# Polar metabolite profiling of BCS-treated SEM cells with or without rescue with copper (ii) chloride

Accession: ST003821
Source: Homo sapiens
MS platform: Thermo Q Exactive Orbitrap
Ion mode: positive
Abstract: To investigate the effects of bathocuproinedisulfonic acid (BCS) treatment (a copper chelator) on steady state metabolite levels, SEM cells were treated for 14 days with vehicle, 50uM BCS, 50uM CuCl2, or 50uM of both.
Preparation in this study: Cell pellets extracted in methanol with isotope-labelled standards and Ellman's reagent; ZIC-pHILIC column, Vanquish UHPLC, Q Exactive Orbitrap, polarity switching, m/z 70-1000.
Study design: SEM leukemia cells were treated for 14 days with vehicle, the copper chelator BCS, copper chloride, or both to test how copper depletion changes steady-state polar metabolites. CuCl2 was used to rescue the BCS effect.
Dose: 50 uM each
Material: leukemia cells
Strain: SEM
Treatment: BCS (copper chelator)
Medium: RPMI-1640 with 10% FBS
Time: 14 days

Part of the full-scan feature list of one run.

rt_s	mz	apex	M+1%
356	382.015	1.1e5	-
356	94.065	1.0e5	-
356	299.073	1.0e5	-
356	214.099	9.3e4	-
356	151.039	7.2e4	-
356	786.593	7.1e4	-
358	319.019	5.9e5	-
358	273.108	3.0e5	-
358	663.451	2.7e5	58
358	244.081	2.6e5	-
358	83.060	2.5e5	-
358	132.097	2.4e5	-
358	680.473	2.3e5	45
358	223.060	1.9e5	-
358	502.243	1.6e5	-
358	119.084	1.5e5	-
358	293.041	1.4e5	-
358	150.001	1.2e5	-
358	117.091	1.2e5	-
358	290.269	1.1e5	-
358	434.333	9.7e4	-
358	301.088	8.3e4	-
358	227.139	7.2e4	-
359	270.103	3.3e5	-
359	263.076	2.5e5	-
359	132.106	1.8e5	-
359	732.999	1.7e5	-
359	203.062	1.6e5	-
359	313.175	1.3e5	-
359	133.099	1.3e5	-
359	245.194	9.5e4	-
359	169.050	9.1e4	-
359	145.061	8.2e4	-
359	595.956	7.9e4	-
359	200.128	6.5e4	-
360	176.139	7.0e5	-
360	86.060	3.9e5	-
360	217.082	3.7e5	-
360	118.082	3.1e5	-
360	283.038	2.6e5	-
